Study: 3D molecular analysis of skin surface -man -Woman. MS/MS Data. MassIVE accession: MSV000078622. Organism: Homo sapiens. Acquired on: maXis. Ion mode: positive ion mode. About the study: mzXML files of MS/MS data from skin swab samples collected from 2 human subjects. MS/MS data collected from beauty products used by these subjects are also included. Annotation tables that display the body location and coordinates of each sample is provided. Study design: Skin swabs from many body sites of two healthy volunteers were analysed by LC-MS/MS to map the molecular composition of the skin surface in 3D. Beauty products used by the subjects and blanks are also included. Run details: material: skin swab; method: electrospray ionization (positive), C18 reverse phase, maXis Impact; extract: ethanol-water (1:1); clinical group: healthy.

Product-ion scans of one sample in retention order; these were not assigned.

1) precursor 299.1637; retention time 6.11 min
```
107.089 ... 72
109.100 ... 56
137.129 ... 59
157.122 ... 48
163.148 ... 38
193.774 ... 18
209.195 ... 49
223.103 ... 6
257.249 ... 58
258.251 ... 61
262.119 ... 52
281.164 ... 67
283.227 ... 46
283.262 ... 100
296.062 ... 39
297.132 ... 56
299.167 ... 76
```

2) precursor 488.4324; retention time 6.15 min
```
102.092 ... 11
134.042 ... 9
142.083 ... 9
166.092 ... 10
213.113 ... 9
217.146 ... 18
222.972 ... 8
261.179 ... 9
335.689 ... 9
338.360 ... 9
339.344 ... 9
395.238 ... 9
399.189 ... 10
399.280 ... 10
415.065 ... 10
424.192 ... 11
442.185 ... 9
443.199 ... 8
481.105 ... 9
486.225 ... 11
486.397 ... 8
488.429 ... 100
```

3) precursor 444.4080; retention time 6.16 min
```
102.088 ... 6
103.092 ... 6
161.136 ... 7
183.117 ... 5
222.989 ... 7
287.037 ... 5
294.308 ... 11
301.086 ... 6
324.987 ... 6
333.175 ... 5
338.331 ... 13
338.336 ... 5
353.049 ... 6
369.063 ... 6
383.169 ... 6
385.186 ... 5
387.247 ... 5
401.183 ... 6
429.349 ... 7
442.248 ... 8
442.349 ... 5
444.405 ... 100
```

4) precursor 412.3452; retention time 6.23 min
```
98.071 ... 5
104.949 ... 6
114.088 ... 4
127.929 ... 6
132.100 ... 9
183.090 ... 5
225.831 ... 5
237.185 ... 5
269.253 ... 5
314.006 ... 6
320.219 ... 5
353.274 ... 10
354.270 ... 6
371.162 ... 7
372.674 ... 4
373.173 ... 5
381.263 ... 4
393.310 ... 4
398.303 ... 5
401.363 ... 5
409.175 ... 5
412.340 ... 100
```

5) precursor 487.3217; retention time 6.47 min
```
127.159 ... 20
201.111 ... 19
218.195 ... 18
227.200 ... 17
255.233 ... 20
264.027 ... 23
279.714 ... 21
291.227 ... 17
293.132 ... 17
327.215 ... 17
333.103 ... 27
365.144 ... 19
383.156 ... 23
407.332 ... 50
425.190 ... 21
445.231 ... 48
446.246 ... 21
467.196 ... 19
467.310 ... 18
485.286 ... 64
485.793 ... 70
487.327 ... 100
```

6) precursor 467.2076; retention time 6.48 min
```
132.998 ... 9
227.198 ... 10
259.055 ... 6
271.317 ... 6
283.181 ... 9
319.076 ... 7
351.231 ... 8
351.257 ... 8
355.080 ... 12
365.159 ... 9
384.226 ... 8
406.198 ... 6
409.405 ... 7
424.181 ... 6
426.180 ... 7
430.129 ... 9
436.400 ... 6
451.373 ... 6
462.929 ... 10
465.344 ... 17
465.408 ... 6
467.205 ... 100
```

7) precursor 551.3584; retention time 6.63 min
```
124.078 ... 6
189.049 ... 5
210.120 ... 5
215.086 ... 7
217.074 ... 5
251.124 ... 5
301.719 ... 6
309.277 ... 5
348.157 ... 6
362.259 ... 6
394.942 ... 6
407.446 ... 6
414.211 ... 5
458.939 ... 5
465.077 ... 5
465.243 ... 6
508.272 ... 5
519.848 ... 5
520.340 ... 6
548.974 ... 7
549.358 ... 11
551.355 ... 100
```

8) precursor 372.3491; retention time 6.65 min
```
106.090 ... 4
133.104 ... 4
138.091 ... 4
156.185 ... 4
158.868 ... 5
188.852 ... 4
227.133 ... 4
238.041 ... 4
240.062 ... 4
281.147 ... 5
283.260 ... 4
311.296 ... 11
312.305 ... 5
313.301 ... 4
323.181 ... 4
334.079 ... 4
353.262 ... 6
369.385 ... 4
370.092 ... 4
370.201 ... 6
370.389 ... 8
372.346 ... 100
```

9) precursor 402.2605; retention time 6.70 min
```
107.132 ... 9
188.106 ... 9
214.119 ... 10
244.091 ... 8
275.146 ... 11
283.259 ... 14
293.322 ... 9
296.158 ... 9
298.168 ... 10
299.125 ... 11
311.279 ... 9
354.262 ... 9
358.176 ... 10
363.195 ... 12
369.270 ... 9
374.092 ... 9
392.268 ... 8
399.256 ... 10
399.307 ... 25
399.789 ... 9
400.319 ... 23
402.256 ... 100
```

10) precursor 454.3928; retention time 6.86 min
```
121.099 ... 6
133.088 ... 7
173.134 ... 7
177.110 ... 7
191.046 ... 6
222.134 ... 7
227.139 ... 6
227.205 ... 5
255.228 ... 6
278.012 ... 5
297.080 ... 6
315.188 ... 6
337.303 ... 5
343.276 ... 5
344.782 ... 6
346.121 ... 6
375.198 ... 5
377.326 ... 11
395.305 ... 12
411.186 ... 6
452.519 ... 6
454.388 ... 100
```

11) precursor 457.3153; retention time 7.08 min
```
126.986 ... 13
135.007 ... 17
142.078 ... 14
181.047 ... 14
186.157 ... 16
245.087 ... 16
251.105 ... 15
283.136 ... 16
284.759 ... 15
313.241 ... 15
315.111 ... 16
339.232 ... 15
344.690 ... 17
352.353 ... 39
387.173 ... 15
403.195 ... 14
439.315 ... 16
455.190 ... 16
455.288 ... 17
455.330 ... 18
455.364 ... 13
457.311 ... 100
```

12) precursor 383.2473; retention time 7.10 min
```
107.073 ... 100
187.026 ... 28
206.206 ... 39
216.054 ... 33
253.109 ... 30
264.946 ... 31
285.226 ... 33
286.047 ... 29
295.261 ... 24
299.961 ... 30
303.286 ... 36
313.033 ... 29
346.202 ... 28
350.355 ... 26
363.290 ... 27
367.341 ... 24
373.250 ... 29
381.162 ... 19
381.202 ... 20
381.280 ... 36
```

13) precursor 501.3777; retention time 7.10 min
```
161.128 ... 10
167.130 ... 11
170.156 ... 11
175.111 ... 13
191.159 ... 12
334.189 ... 11
334.858 ... 10
335.205 ... 9
366.792 ... 10
382.056 ... 12
411.707 ... 11
419.281 ... 11
421.190 ... 18
422.195 ... 12
424.267 ... 12
443.324 ... 10
470.246 ... 12
498.653 ... 11
499.265 ... 12
499.320 ... 12
499.375 ... 29
501.377 ... 100
```

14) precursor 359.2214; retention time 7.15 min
```
268.309 ... 17
268.779 ... 6
299.269 ... 13
300.148 ... 14
300.203 ... 13
300.886 ... 9
303.179 ... 10
308.235 ... 16
316.023 ... 17
336.718 ... 2
348.030 ... 7
355.653 ... 3
356.284 ... 9
356.949 ... 12
357.246 ... 13
357.293 ... 19
359.219 ... 100
```

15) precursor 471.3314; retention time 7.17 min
```
107.088 ... 17
123.078 ... 12
135.118 ... 19
142.934 ... 12
149.131 ... 14
195.119 ... 13
239.052 ... 13
240.982 ... 12
263.174 ... 14
271.189 ... 16
277.206 ... 12
311.300 ... 14
322.244 ... 12
384.464 ... 18
385.331 ... 12
387.796 ... 18
391.335 ... 12
468.387 ... 15
468.445 ... 14
469.310 ... 19
469.479 ... 14
471.338 ... 100
```

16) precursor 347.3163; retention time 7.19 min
```
133.084 ... 100
151.097 ... 96
180.806 ... 54
213.921 ... 21
225.941 ... 6
232.021 ... 46
303.193 ... 31
307.250 ... 47
325.281 ... 33
331.230 ... 52
333.149 ... 51
333.292 ... 52
336.287 ... 44
345.085 ... 40
345.240 ... 33
```

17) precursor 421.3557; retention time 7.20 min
```
112.990 ... 53
133.084 ... 86
162.818 ... 8
166.821 ... 47
168.109 ... 31
177.108 ... 65
186.110 ... 40
221.136 ... 51
239.155 ... 100
271.258 ... 53
323.310 ... 56
340.211 ... 44
341.692 ... 7
342.248 ... 51
348.142 ... 44
361.297 ... 53
385.307 ... 49
405.355 ... 65
417.128 ... 14
419.166 ... 68
419.256 ... 19
419.721 ... 74
```

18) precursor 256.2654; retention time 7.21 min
```
110.093 ... 3
123.841 ... 4
127.152 ... 4
145.100 ... 4
151.028 ... 1
161.940 ... 2
196.964 ... 2
198.876 ... 4
199.888 ... 5
206.778 ... 2
212.788 ... 3
245.171 ... 3
254.151 ... 4
256.263 ... 100
```

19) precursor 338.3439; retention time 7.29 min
```
137.003 ... 46
184.174 ... 40
191.183 ... 28
197.976 ... 16
205.195 ... 42
216.991 ... 32
222.868 ... 25
227.115 ... 36
240.241 ... 32
265.286 ... 38
277.215 ... 100
278.225 ... 55
282.276 ... 31
293.182 ... 34
296.296 ... 37
299.145 ... 30
303.311 ... 42
311.180 ... 28
319.264 ... 32
321.318 ... 79
336.289 ... 31
338.343 ... 58
```

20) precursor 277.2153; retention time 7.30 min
```
75.065 ... 5
135.123 ... 36
154.904 ... 28
203.108 ... 26
204.119 ... 39
243.901 ... 28
277.214 ... 100
```

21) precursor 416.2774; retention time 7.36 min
```
149.141 ... 13
158.109 ... 10
214.795 ... 10
275.271 ... 9
277.206 ... 10
293.178 ... 10
299.238 ... 13
306.992 ... 10
307.181 ... 12
311.187 ... 11
326.312 ... 10
327.326 ... 12
344.235 ... 11
355.154 ... 15
356.359 ... 10
378.424 ... 13
398.787 ... 11
413.322 ... 64
413.765 ... 16
414.326 ... 65
414.394 ... 18
416.274 ... 100
```

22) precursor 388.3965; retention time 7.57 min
```
112.888 ... 4
177.118 ... 3
223.001 ... 3
247.169 ... 3
268.942 ... 4
277.213 ... 3
285.084 ... 4
287.350 ... 4
296.331 ... 5
297.325 ... 3
312.878 ... 4
326.272 ... 3
326.980 ... 5
327.297 ... 3
342.988 ... 5
368.348 ... 7
368.384 ... 7
370.391 ... 3
386.266 ... 9
386.402 ... 15
386.451 ... 3
388.391 ... 100
```

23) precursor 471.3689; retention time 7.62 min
```
143.086 ... 35
163.145 ... 34
167.140 ... 30
168.137 ... 29
171.989 ... 36
215.128 ... 31
229.922 ... 38
231.237 ... 30
283.264 ... 29
288.215 ... 48
330.174 ... 35
353.345 ... 53
389.271 ... 32
400.287 ... 30
409.276 ... 31
411.352 ... 34
415.236 ... 46
435.307 ... 30
468.370 ... 31
468.426 ... 38
469.232 ... 34
469.302 ... 100
```

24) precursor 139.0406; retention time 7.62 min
```
106.065 ... 33
121.031 ... 100
122.089 ... 50
122.849 ... 38
137.003 ... 35
137.112 ... 32
```

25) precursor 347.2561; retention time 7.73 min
```
105.037 ... 15
114.996 ... 3
123.047 ... 14
172.224 ... 19
229.747 ... 13
269.252 ... 13
281.097 ... 5
288.911 ... 12
291.240 ... 13
307.121 ... 13
316.196 ... 5
326.154 ... 14
329.696 ... 9
345.141 ... 11
345.240 ... 12
347.255 ... 100
```

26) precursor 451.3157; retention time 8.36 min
```
117.109 ... 4
169.085 ... 4
171.120 ... 4
184.117 ... 4
231.088 ... 5
257.193 ... 5
273.182 ... 4
314.016 ... 3
365.082 ... 4
381.297 ... 4
382.303 ... 4
385.154 ... 5
392.745 ... 6
408.374 ... 4
416.136 ... 5
429.806 ... 4
434.464 ... 4
441.825 ... 4
449.195 ... 6
449.318 ... 3
449.353 ... 4
451.312 ... 100
```

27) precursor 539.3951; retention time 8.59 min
```
105.043 ... 2
128.955 ... 3
133.090 ... 2
135.000 ... 3
217.117 ... 2
228.169 ... 2
272.195 ... 6
273.169 ... 3
329.169 ... 2
333.192 ... 5
365.752 ... 2
377.203 ... 3
377.230 ... 2
393.345 ... 2
466.318 ... 3
469.348 ... 2
502.830 ... 2
503.344 ... 2
503.835 ... 2
536.825 ... 2
537.360 ... 4
539.391 ... 100
```

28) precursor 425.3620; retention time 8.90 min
```
199.221 ... 3
205.198 ... 3
205.843 ... 3
213.058 ... 4
215.183 ... 4
237.074 ... 4
260.250 ... 4
261.060 ... 4
269.043 ... 4
270.315 ... 3
271.320 ... 3
292.154 ... 5
298.347 ... 3
322.401 ... 4
326.808 ... 3
360.821 ... 3
361.150 ... 4
385.170 ... 3
406.350 ... 4
408.921 ... 5
410.996 ... 3
425.359 ... 100
```

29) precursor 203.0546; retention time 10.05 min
```
102.225 ... 15
200.524 ... 16
200.718 ... 16
201.070 ... 45
201.088 ... 52
203.052 ... 100
```

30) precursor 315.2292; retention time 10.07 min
```
133.087 ... 8
134.017 ... 10
299.258 ... 14
313.216 ... 10
313.378 ... 2
315.226 ... 100
```

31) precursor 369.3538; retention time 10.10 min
```
105.068 ... 12
125.140 ... 13
133.106 ... 11
135.129 ... 13
147.118 ... 11
149.135 ... 24
152.968 ... 13
164.028 ... 12
164.069 ... 14
165.992 ... 13
175.153 ... 12
189.171 ... 13
190.172 ... 14
201.164 ... 11
214.005 ... 11
219.213 ... 14
229.195 ... 13
243.217 ... 16
277.047 ... 12
301.286 ... 12
367.110 ... 13
369.350 ... 100
```

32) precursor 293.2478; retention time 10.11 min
```
120.065 ... 8
142.121 ... 10
156.992 ... 7
158.963 ... 16
160.134 ... 100
161.140 ... 11
177.036 ... 4
224.961 ... 9
250.210 ... 8
251.124 ... 8
273.218 ... 5
274.219 ... 9
286.824 ... 7
291.236 ... 7
```
